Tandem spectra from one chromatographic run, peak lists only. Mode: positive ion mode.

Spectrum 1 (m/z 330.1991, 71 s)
strong (>30%): 149.060
medium (5-30%): 86.095 102.054 105.033 116.069 150.064 217.116
weak (<5%): 173.092

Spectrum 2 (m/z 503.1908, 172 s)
strong (>30%): 207.077 323.124 341.133
medium (5-30%): 81.036 86.097 129.104 136.073 182.085 191.081 193.100 208.083 305.116 324.128 342.138

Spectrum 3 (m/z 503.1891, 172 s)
strong (>30%): 207.076 323.124 341.135
medium (5-30%): 99.044 129.102 136.075 191.080 193.096 208.080 249.087 305.117 306.110 324.124 342.138

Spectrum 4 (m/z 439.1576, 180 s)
strong (>30%): 439.158
medium (5-30%): 84.082 86.093 129.102 136.077 185.043 202.059 243.084 259.086
weak (<5%): 113.020 185.096

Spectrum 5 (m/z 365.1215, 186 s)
strong (>30%): 131.050 147.044
medium (5-30%): 103.054 119.047 120.079 129.105 132.052 148.050 163.076 185.055 217.082 279.063 363.166 365.120

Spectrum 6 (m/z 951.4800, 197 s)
strong (>30%): 344.181 382.209 570.276 809.404 951.479
medium (5-30%): 240.135 311.170 345.185 466.231 571.280 608.306 641.315 804.425 810.409

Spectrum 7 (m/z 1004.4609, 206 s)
strong (>30%): 1004.458
medium (5-30%): 136.071 297.147 392.147 490.214 618.264 931.426 996.440
weak (<5%): 315.125 751.870 824.385 881.424 917.935 930.942

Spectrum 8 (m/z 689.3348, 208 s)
strong (>30%): 215.103 229.118 268.165 286.174 296.162 314.171 443.212
medium (5-30%): 148.059 173.128 197.092 201.123 315.177 330.165 444.219

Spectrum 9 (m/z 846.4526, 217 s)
strong (>30%): 169.099 240.137 286.179 311.211 339.205 467.265 846.451
medium (5-30%): 141.103 169.135 197.130 268.168 287.182 356.234 396.226

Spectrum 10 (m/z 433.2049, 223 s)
strong (>30%): 433.204
medium (5-30%): 86.099 102.057 120.082 129.102 136.077 143.118 171.112 173.128 201.123 233.162 263.141 283.055 313.066

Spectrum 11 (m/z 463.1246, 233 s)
strong (>30%): 313.070 343.081 427.101
medium (5-30%): 86.096 120.081 129.101 136.076 158.079 344.086 353.101 367.084 409.094 445.113 463.125

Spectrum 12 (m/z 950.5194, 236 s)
strong (>30%): 296.197 316.150 542.245 950.520
medium (5-30%): 169.134 197.128 227.101 297.203 381.287 409.281 543.252 635.376 636.379 655.331

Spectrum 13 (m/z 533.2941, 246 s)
strong (>30%): 159.112 197.128 245.114 296.196
medium (5-30%): 86.097 129.102 169.133 198.132 199.111 227.101 246.116 263.137 297.201 409.281

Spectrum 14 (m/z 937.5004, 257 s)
strong (>30%): 169.133 197.128 286.176 296.196
medium (5-30%): 227.101 284.159 287.180 369.173 383.228 409.283 482.299 577.375 595.268 595.382

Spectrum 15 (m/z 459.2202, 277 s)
strong (>30%): 459.221
medium (5-30%): 120.080 129.103 169.133 177.103 227.139 240.138
weak (<5%): 137.131 399.197 457.202

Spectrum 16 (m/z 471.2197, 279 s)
strong (>30%): 471.221
medium (5-30%): 84.080 86.097 104.053 120.079 129.100 174.058 199.180 227.175 235.110 333.076 335.097 341.126 359.138

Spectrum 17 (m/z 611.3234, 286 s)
strong (>30%): 327.254
medium (5-30%): 111.119 129.102 217.195 235.204 253.216 254.223 309.246 328.257 345.260
weak (<5%): 127.038 173.132 218.196 236.207

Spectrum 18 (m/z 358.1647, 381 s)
strong (>30%): 149.013 156.036
medium (5-30%): 98.975 131.000 147.031 167.023 177.008 191.027 228.058 277.137 293.051 311.065 335.193 358.163

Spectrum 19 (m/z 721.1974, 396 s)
strong (>30%): 623.233 641.242 642.246
medium (5-30%): 563.213 582.227 607.247 624.233 643.243
weak (<5%): 411.181 518.223 595.472 625.244 639.219 644.251

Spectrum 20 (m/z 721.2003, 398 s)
strong (>30%): 411.176 641.243 642.246
medium (5-30%): 216.075 412.181 563.210 582.232 591.215 595.475 623.230 624.228 639.233 643.246
weak (<5%): 607.255

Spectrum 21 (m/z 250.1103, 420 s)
strong (>30%): 136.931 154.942 172.952 190.962 200.983 218.993
medium (5-30%): 93.071 118.920 164.963 182.971 208.974 210.969 228.978 246.990

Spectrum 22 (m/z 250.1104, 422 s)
strong (>30%): 136.931 154.941 172.953 182.974 190.962 200.984 218.993
medium (5-30%): 91.056 95.087 118.920 164.961 208.973 210.970 228.976

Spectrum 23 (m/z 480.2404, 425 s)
strong (>30%): 148.998 335.258
medium (5-30%): 98.985 121.100 127.015 135.116 155.010 183.041 201.051 218.994 261.220 335.190 336.262 375.249

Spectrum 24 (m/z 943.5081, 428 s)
strong (>30%): 483.248
medium (5-30%): 313.274 484.251
weak (<5%): 148.997 314.275 335.257 336.262 485.257

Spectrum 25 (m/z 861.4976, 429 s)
strong (>30%): 861.497
medium (5-30%): 551.279 859.479
weak (<5%): 335.259 499.215 552.277 597.488 858.469

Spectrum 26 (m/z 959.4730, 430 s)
strong (>30%): 499.213 959.473
medium (5-30%): 335.188 335.259 471.181 500.216 505.232
weak (<5%): 257.009 317.174 483.247 501.214 681.242 913.418 941.471

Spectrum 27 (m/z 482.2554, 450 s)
strong (>30%): 148.998 183.041 337.274
medium (5-30%): 95.086 127.016 155.010 201.053 223.034 338.275 377.266
weak (<5%): 98.985 109.101 133.102 337.214

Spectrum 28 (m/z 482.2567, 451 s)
strong (>30%): 183.042 337.274
medium (5-30%): 98.985 127.015 148.997 155.010 201.051 223.034 263.237 338.276 377.265
weak (<5%): 95.087 109.101 467.251

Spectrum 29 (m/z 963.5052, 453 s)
strong (>30%): 501.231 963.502
medium (5-30%): 257.012 337.276 338.276 473.197 474.204 502.232 507.243
weak (<5%): 503.232 609.219 683.257 701.280 945.487

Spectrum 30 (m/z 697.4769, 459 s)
strong (>30%): 571.472 572.473
medium (5-30%): 95.087 121.101 135.114 149.134 183.043 237.220 261.218 311.259 335.258 363.250 573.476 694.423

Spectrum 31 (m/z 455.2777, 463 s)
strong (>30%): 455.276
medium (5-30%): 183.038 313.275

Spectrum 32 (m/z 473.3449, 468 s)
strong (>30%): 473.345
medium (5-30%): 200.982 218.994
weak (<5%): 257.004 449.202

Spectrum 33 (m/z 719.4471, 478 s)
strong (>30%): 148.997 641.242 719.439
medium (5-30%): 519.293 567.210 571.469 572.472 593.455 594.460 595.471 596.478 623.234 642.246 717.451

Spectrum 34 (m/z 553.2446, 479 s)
strong (>30%): 553.245
medium (5-30%): 525.249 526.250
weak (<5%): 437.196 463.252 481.259 491.236 496.213 517.228 524.247 527.260 535.229 536.238 551.282

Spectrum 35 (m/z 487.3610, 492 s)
strong (>30%): 487.362
medium (5-30%): 485.266

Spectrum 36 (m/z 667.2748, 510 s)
strong (>30%): 573.487 579.224 580.264 581.270 667.274
medium (5-30%): 261.220 517.223 541.388 574.503 607.258 608.267 621.234 622.028 622.239

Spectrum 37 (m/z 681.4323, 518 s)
strong (>30%): 681.433
medium (5-30%): 315.192 333.203 371.218 389.234
weak (<5%): 219.182 316.196 334.207 372.227 390.235 391.228 601.236 679.380 679.441

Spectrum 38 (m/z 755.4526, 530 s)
strong (>30%): 184.073 277.179 573.487 611.430 612.434
medium (5-30%): 137.060 231.174 249.186 278.184 335.256 351.219 571.472 572.478 574.490

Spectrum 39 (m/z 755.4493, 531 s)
strong (>30%): 184.073 277.180 573.486 611.430 612.436
medium (5-30%): 137.059 231.176 249.186 278.183 295.193 335.258 571.473 572.476 574.490

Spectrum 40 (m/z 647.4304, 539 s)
strong (>30%): 521.419 522.424
medium (5-30%): 137.134 149.131 167.142 183.043 241.183 259.191 263.238 337.275 518.392 523.435 547.473 548.479

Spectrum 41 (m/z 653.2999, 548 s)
strong (>30%): 337.105 565.247 566.254 653.302
medium (5-30%): 338.109

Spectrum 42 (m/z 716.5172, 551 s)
strong (>30%): 148.998 282.280 304.263 571.472 575.504 576.508 593.456
medium (5-30%): 280.262 305.266 306.277 572.479 573.482 577.511 594.449

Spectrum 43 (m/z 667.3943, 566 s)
strong (>30%): 541.389 573.489 667.396
medium (5-30%): 95.086 135.115 148.997 155.010 239.234 261.222 313.273 317.248 542.388 545.455 574.491

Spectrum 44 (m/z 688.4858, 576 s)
strong (>30%): 549.488 550.490 573.489
medium (5-30%): 237.216 280.263 311.259 337.274 389.255 447.297 559.471 560.480 563.379 574.495 595.473

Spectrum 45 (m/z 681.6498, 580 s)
strong (>30%): 381.383 382.388 559.475 645.629 646.632
medium (5-30%): 100.108 183.039 225.223 364.358 365.364 560.474 647.637 663.646 664.637

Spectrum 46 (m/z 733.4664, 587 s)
strong (>30%): 277.181 547.473 589.447
medium (5-30%): 137.060 183.042 231.175 237.223 249.184 278.184 311.256 313.273 548.475 549.484 590.449

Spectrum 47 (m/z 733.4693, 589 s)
strong (>30%): 277.180 547.472 589.446
medium (5-30%): 137.061 183.041 184.074 237.221 249.185 311.258 548.475 549.483 590.450
weak (<5%): 278.180 313.275

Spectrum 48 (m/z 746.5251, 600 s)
strong (>30%): 148.997 573.487 574.494 619.467 709.381 710.381 743.462 744.470
medium (5-30%): 184.074 311.256 559.473 597.493 620.469 711.377

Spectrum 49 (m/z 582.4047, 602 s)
strong (>30%): 582.404
weak (<5%): 558.013 579.358 580.354

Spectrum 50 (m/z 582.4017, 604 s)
strong (>30%): 582.402
medium (5-30%): 579.353 580.357
weak (<5%): 558.023 559.028

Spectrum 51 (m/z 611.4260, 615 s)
strong (>30%): 611.423 611.924
weak (<5%): 611.353

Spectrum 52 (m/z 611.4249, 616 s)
strong (>30%): 611.423
weak (<5%): 117.092

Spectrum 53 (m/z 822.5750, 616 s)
strong (>30%): 124.087 573.488 574.490
medium (5-30%): 123.093 125.083 183.042 313.274 575.494
weak (<5%): 81.072 121.101 126.067 135.116 335.253 549.477

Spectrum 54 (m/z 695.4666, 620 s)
strong (>30%): 573.488
medium (5-30%): 183.041 239.238 261.221 313.274 335.258 574.491
weak (<5%): 95.086 109.101 121.102 135.117 149.132 317.247 571.473

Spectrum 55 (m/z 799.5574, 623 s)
strong (>30%): 101.071 573.488
medium (5-30%): 100.075 117.094 124.088 184.076 389.252 505.329 547.485 563.374 574.495 575.492 743.467
weak (<5%): 102.071

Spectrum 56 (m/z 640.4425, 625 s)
strong (>30%): 640.444
weak (<5%): 639.412 639.767 640.093 640.798 640.875

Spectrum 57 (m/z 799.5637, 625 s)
strong (>30%): 101.072 573.487
medium (5-30%): 98.058 102.076 117.093 124.085 184.073 547.473 574.492 575.493 743.453
weak (<5%): 125.083 175.131 599.511

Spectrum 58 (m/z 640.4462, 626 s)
strong (>30%): 640.446
weak (<5%): 117.090

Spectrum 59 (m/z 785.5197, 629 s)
strong (>30%): 573.488 574.493 599.505 785.513
medium (5-30%): 95.087 183.041 184.074 239.238 313.273 575.495 597.494 598.490 600.507 601.511

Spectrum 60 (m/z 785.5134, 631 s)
strong (>30%): 573.489 574.493 599.503 785.512
medium (5-30%): 183.040 184.074 239.239 277.178 313.277 575.496 597.485 598.488 600.507 601.512

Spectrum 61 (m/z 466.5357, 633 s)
strong (>30%): 466.535
medium (5-30%): 260.967 464.518

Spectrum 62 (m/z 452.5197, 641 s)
strong (>30%): 452.520
medium (5-30%): 187.036
weak (<5%): 228.264

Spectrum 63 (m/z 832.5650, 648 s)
strong (>30%): 573.486 574.492
medium (5-30%): 87.046 117.091 175.132 200.124 417.248 475.288 533.329 575.500 591.368 599.496 649.414 707.460

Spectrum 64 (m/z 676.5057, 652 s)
strong (>30%): 547.473 548.473 575.505
medium (5-30%): 109.101 117.090 123.113 135.116 155.012 173.151 183.043 237.220 311.254 549.482 576.506

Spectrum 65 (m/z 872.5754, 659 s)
strong (>30%): 872.575
weak (<5%): 87.048 148.092 157.121 475.290 533.334 573.493 591.354 599.497 649.415 707.443 766.508 870.105 870.610

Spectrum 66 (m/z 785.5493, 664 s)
strong (>30%): 573.488 599.504 600.507
medium (5-30%): 183.041 574.491 601.512
weak (<5%): 121.103 149.132 261.221 265.252 313.274 335.255 339.291 575.496

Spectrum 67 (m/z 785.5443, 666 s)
strong (>30%): 573.489 599.504 600.508
medium (5-30%): 183.042 265.252 574.491 601.507
weak (<5%): 121.099 135.116 149.132 239.238 335.256 339.291 575.499

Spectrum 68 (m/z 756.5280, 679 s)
strong (>30%): 573.487 574.491
medium (5-30%): 183.041 184.074 239.238 313.277 756.527
weak (<5%): 121.103 225.043 261.220 335.152 335.260 337.144 575.492

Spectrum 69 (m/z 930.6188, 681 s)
strong (>30%): 930.618
medium (5-30%): 87.044 577.515 591.376 601.517 649.412
weak (<5%): 157.122 337.170 417.241 576.506 602.528 823.542 928.134 928.635

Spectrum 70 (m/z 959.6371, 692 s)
strong (>30%): 959.637
medium (5-30%): 157.122 765.491
weak (<5%): 115.076 117.090 186.124 417.260 533.321 591.368 649.420 707.431 823.550 881.586 957.163

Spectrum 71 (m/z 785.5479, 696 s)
strong (>30%): 573.487 574.491 599.503 600.506 785.551
medium (5-30%): 135.118 183.040 261.228 575.504 601.511 657.472 658.471 783.484
weak (<5%): 313.272

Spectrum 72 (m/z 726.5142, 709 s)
strong (>30%): 599.504 600.509
medium (5-30%): 148.998 183.042 261.222 265.251 339.293 552.339 597.480 601.509 685.438 686.439 723.483 724.482

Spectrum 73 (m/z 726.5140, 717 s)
strong (>30%): 599.503
medium (5-30%): 121.101 148.999 183.041 261.221 335.255 339.293 574.492 575.503 597.478 600.506 601.507 685.432 723.487

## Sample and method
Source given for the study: food metagenome
Mass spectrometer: maXis
Study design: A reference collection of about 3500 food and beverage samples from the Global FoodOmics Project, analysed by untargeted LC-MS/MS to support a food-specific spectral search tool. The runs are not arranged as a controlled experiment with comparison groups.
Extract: ethanol
Material: food and beverage
Method: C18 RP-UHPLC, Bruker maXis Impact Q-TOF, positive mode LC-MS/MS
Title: Global Foodomics dataset 3500
